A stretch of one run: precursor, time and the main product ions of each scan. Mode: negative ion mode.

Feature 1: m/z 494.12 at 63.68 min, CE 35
447.36   8
448.89   6
455.20   14
456.25   100
457.26   47
458.33   57
475.90   8

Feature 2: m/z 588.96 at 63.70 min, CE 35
330.95   7
481.14   100
492.09   5
542.28   6
570.98   9

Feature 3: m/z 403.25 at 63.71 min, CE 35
129.22   3
170.99   6
176.98   5
178.91   6
227.33   4
257.11   6
274.90   4
290.14   4
306.83   9
307.92   7
321.09   6
329.19   4
339.32   52
357.20   100
359.51   13
367.09   8
368.06   9
383.29   5
385.28   39

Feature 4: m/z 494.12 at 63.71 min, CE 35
447.48   10
448.30   3
455.30   28
456.19   100
457.27   71
458.32   65
467.71   4
470.77   5
475.85   10

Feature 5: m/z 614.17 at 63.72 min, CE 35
243.88   11
293.24   13
299.99   17
301.42   6
338.92   16
452.36   37
453.81   20
489.78   9
501.64   35
543.12   11
566.93   26
568.13   39
569.24   9
570.35   100
571.42   4
583.43   13
594.81   12
595.65   32
596.42   11
597.05   23
605.11   59

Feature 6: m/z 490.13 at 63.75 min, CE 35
454.21   100

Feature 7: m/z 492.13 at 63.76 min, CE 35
445.42   18
446.35   4
454.21   53
455.37   32
456.29   100

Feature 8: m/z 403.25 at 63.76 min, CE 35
219.23   4
221.15   3
307.16   6
309.11   8
311.39   6
335.44   3
339.38   40
357.13   100
358.23   5
365.79   4
367.07   8
385.20   45
397.18   6

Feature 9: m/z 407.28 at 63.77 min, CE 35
292.90   12
299.24   5
311.00   100
312.06   9
317.70   3
322.85   3
339.23   3
343.44   54
361.25   60
362.92   3
371.25   3
372.11   5
389.21   52

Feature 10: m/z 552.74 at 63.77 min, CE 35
203.80   11
219.91   5
221.83   64
456.18   100
457.47   6
506.29   5
507.32   5
514.28   19
516.15   16
517.49   6
534.15   3
535.33   5

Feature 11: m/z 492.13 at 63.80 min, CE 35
445.50   18
446.32   6
454.24   54
455.38   47
456.38   100

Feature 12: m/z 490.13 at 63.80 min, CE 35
454.21   100

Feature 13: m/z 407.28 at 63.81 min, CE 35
292.96   14
311.01   100
312.00   6
322.90   4
329.56   6
339.17   4
343.36   23
361.29   52
363.29   10
369.43   5
370.14   3
371.18   8
372.04   4
389.23   66
390.10   6

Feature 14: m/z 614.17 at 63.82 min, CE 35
351.06   16
444.31   5
447.89   28
491.95   12
499.68   8
510.90   17
518.84   3
530.75   13
546.23   52
552.50   15
560.20   29
567.63   24
568.50   16
570.12   68
570.79   18
574.91   4
577.79   15
596.29   100
599.14   15
604.24   59
614.07   9

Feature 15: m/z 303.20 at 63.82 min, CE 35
285.26   100

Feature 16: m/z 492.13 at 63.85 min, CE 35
445.38   15
446.36   5
454.31   58
455.26   28
456.22   100

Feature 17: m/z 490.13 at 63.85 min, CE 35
454.21   100

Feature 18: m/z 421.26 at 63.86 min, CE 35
215.02   7
283.32   6
309.06   4
321.33   8
325.13   15
325.81   3
339.19   10
341.24   9
343.54   4
357.37   100
362.15   4
375.18   86
377.46   18
385.08   20
386.18   21
393.46   6
398.58   6
403.31   35
404.07   11
407.44   7
414.42   4

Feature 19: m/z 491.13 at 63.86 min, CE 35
445.42   14
454.25   100
455.21   26

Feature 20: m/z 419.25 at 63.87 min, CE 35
269.36   3
315.05   3
337.34   10
351.94   4
355.28   47
373.25   100
374.98   5
375.77   10
377.16   4
381.17   4
383.59   9
384.30   10
401.13   6

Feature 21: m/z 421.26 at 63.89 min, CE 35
255.10   4
299.41   7
313.33   6
324.00   4
325.26   11
333.11   5
339.41   11
353.27   28
357.33   100
362.07   3
367.21   12
375.15   58
375.98   4
377.21   8
383.19   11
385.43   15
386.26   7
403.18   22
414.26   6

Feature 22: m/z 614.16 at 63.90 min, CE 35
325.45   21
354.09   6
383.49   19
443.85   22
502.40   5
508.21   100
513.11   42
522.11   18
525.14   29
546.07   48
550.08   9
568.28   27
570.27   9
571.10   13
576.11   25
577.94   21
581.89   8
586.51   8
596.53   14
613.86   16

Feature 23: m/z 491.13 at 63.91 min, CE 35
445.34   27
454.22   100
455.26   51
456.09   4

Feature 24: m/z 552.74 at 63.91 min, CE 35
201.89   6
203.98   18
219.82   10
220.88   3
221.93   92
237.80   4
301.17   6
454.19   10
455.61   11
456.34   100
457.20   10
462.23   4
479.26   4
505.87   7
510.83   4
514.01   18
516.33   13
517.38   9
534.23   15
535.28   6

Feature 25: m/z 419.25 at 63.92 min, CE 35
245.33   5
269.05   3
295.05   4
301.34   6
321.54   4
337.50   9
345.18   3
347.93   3
355.24   78
356.94   6
373.29   100
374.53   7
375.44   8
376.22   4
383.18   6
395.84   7
401.17   35
411.24   4

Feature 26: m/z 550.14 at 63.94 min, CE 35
201.80   22
219.87   72
436.04   3
454.30   100
477.33   4
503.99   21
512.26   3
514.28   27
520.05   5
531.93   4

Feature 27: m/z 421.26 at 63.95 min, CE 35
171.21   8
259.37   4
281.26   19
321.37   4
325.35   17
339.38   7
341.42   13
343.29   11
349.52   5
352.76   8
357.22   55
361.58   7
375.15   100
375.78   4
377.51   6
378.21   7
381.67   7
382.98   17
385.70   13
386.37   8
402.84   8
411.59   6

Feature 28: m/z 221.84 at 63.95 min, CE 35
177.95   11
193.36   5
201.28   6
203.82   100
205.01   9
206.38   6
221.75   7

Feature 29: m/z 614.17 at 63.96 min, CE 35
252.99   25
274.55   29
283.00   33
318.97   21
359.96   12
398.23   13
400.05   14
416.37   95
485.12   15
507.87   8
508.47   33
514.24   45
545.98   32
567.98   34
569.05   17
570.12   98
573.92   57
577.11   10
577.94   100
594.53   41
595.81   16
598.67   42

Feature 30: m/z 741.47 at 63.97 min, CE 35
277.44   18
328.61   4
505.49   100
645.86   7
687.29   6
703.38   3
705.47   6
711.00   7
723.03   18
724.41   6
725.17   6
727.26   3
731.81   6

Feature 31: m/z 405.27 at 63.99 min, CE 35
276.39   4
341.31   21
359.37   100
369.01   3
370.01   6
387.24   12

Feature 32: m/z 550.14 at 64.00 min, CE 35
201.89   12
219.75   71
454.30   100
482.09   6
503.97   11
514.35   39
526.81   4
533.17   4

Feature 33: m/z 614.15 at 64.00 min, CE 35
270.14   16
283.07   9
377.46   12
394.38   10
429.12   9
464.25   20
517.16   22
518.23   40
529.79   11
567.21   26
568.20   100
570.54   37
577.78   35
578.81   13
586.52   66
587.15   27
588.31   27
594.58   9
595.70   25
597.51   14
604.34   22
605.80   18

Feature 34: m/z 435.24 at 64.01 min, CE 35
235.02   6
257.01   9
277.33   43
289.01   9
299.05   8
305.90   8
307.35   6
335.41   6
339.11   70
345.41   5
353.42   52
362.66   7
365.27   22
370.94   31
389.17   88
391.25   74
397.13   10
398.26   10
400.32   36
404.32   13
416.99   100
426.46   13

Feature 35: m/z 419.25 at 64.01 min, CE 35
334.31   5
355.21   42
373.20   100
375.14   3
384.40   8
385.16   4
391.13   3
401.42   15

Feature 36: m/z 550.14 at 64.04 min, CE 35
167.01   6
201.80   6
219.85   84
351.37   4
454.26   100
467.25   4
478.89   6
485.89   4
500.66   4
503.98   7
506.52   6
514.20   51
532.99   5

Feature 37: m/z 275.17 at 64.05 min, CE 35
257.16   100
259.22   3

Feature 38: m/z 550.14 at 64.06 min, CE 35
203.91   12
220.08   12
221.86   65
222.93   3
344.17   8
444.19   4
454.45   5
456.20   100
464.93   3
467.40   4
497.27   4
506.14   4
507.38   6
514.09   26
515.95   29
516.63   9
528.79   3
532.82   5
534.18   14
542.80   10

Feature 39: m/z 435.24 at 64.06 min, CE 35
165.06   12
199.17   17
249.14   14
277.47   17
282.18   17
305.38   15
321.09   24
339.23   23
353.23   15
371.25   30
373.28   46
376.25   18
389.16   100
390.16   26
390.95   13
398.18   20
399.01   61
403.22   19
407.25   18
412.78   61
417.02   63
420.43   32

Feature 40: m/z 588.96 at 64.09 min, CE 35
285.44   3
481.04   100
493.25   8
524.90   4
542.92   21
543.73   7
545.54   5
552.65   5
570.36   10
571.23   3

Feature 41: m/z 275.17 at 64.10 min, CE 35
257.20   100

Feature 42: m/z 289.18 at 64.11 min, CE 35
271.20   100

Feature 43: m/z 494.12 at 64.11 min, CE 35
409.06   5
426.04   4
447.35   6
455.29   26
456.35   100
457.38   44
458.36   51
475.73   6
485.22   3

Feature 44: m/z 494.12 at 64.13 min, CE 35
447.28   3
450.97   5
455.25   33
456.30   100
457.28   50
458.21   62
475.97   8

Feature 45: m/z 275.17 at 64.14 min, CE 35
257.19   100
259.13   4

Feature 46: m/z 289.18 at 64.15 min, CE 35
271.23   100

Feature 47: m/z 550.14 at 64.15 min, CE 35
203.96   12
221.89   91
332.69   6
419.22   6
456.21   100
491.92   10
507.39   7
514.29   23
516.27   15
533.88   6
534.69   14

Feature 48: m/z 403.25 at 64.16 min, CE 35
149.18   9
213.41   5
248.23   7
255.00   6
261.19   24
288.86   9
303.29   7
306.96   10
331.29   5
339.32   82
341.45   9
357.25   100
358.85   6
360.11   5
365.00   9
366.33   11
367.27   26
375.37   12
385.28   53
386.06   7
387.32   7
397.35   16

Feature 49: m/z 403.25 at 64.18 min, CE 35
194.92   10
201.13   4
204.99   5
233.26   4
261.20   6
273.03   7
306.90   7
313.47   4
317.23   5
327.28   4
339.38   69
345.74   4
357.21   100
359.33   9
365.29   11
366.45   8
367.26   19
373.09   5
382.94   12
385.20   36
387.60   5
397.15   5

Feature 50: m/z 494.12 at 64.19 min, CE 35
409.28   3
455.33   28
456.25   100
457.30   52
458.25   60
473.74   4
475.90   6
476.77   3

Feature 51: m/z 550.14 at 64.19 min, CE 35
203.92   11
219.84   4
221.84   48
455.23   3
456.30   100
464.49   3
505.40   7
506.34   7
508.30   4
514.37   37
516.29   33
519.94   3
529.82   3
533.26   4
534.12   14
535.15   5

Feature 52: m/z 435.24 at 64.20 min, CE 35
211.02   17
236.93   6
288.86   9
297.43   6
305.14   10
321.06   9
335.08   16
337.50   7
339.33   14
353.25   37
363.53   6
371.25   10
371.98   6
389.04   100
390.62   7
393.53   6
397.15   9
399.41   11
400.42   33
417.01   51
419.33   11
425.97   11

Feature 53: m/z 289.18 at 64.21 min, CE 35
271.23   100
273.12   5

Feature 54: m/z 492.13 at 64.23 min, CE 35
445.39   16
446.40   7
454.26   45
455.26   23
456.35   100
474.24   4

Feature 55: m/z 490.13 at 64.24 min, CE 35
454.25   100

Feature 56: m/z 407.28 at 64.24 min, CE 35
293.01   11
310.99   100
312.13   9
329.35   8
338.98   4
343.38   30
360.79   7
361.40   44
362.68   3
371.31   7
389.06   48
389.78   7

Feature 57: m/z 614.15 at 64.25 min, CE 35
421.69   71
484.81   20
497.23   19
503.60   7
513.06   21
515.99   38
518.38   36
519.21   21
526.19   21
529.01   16
539.95   21
544.23   45
557.75   34
568.02   100
570.42   45
577.82   14
595.18   16
596.38   42
597.79   35
606.18   14

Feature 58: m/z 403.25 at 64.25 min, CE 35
220.23   4
247.14   11
289.18   4
301.31   5
303.44   15
307.11   22
308.11   4
335.14   5
339.34   88
353.68   6
357.09   100
358.78   12
359.77   5
365.11   8
366.07   4
367.24   9
369.54   12
384.20   5
385.11   26
385.79   7
394.77   10
397.30   5

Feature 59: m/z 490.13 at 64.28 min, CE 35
454.20   100

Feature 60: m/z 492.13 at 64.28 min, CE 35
445.35   21
446.41   10
454.23   47
455.41   40
456.37   100
474.02   3

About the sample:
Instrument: LTQ-FT (Thermo Fisher Scientific)
Run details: blank or medium control
Project: LC-MS analysis of parsley
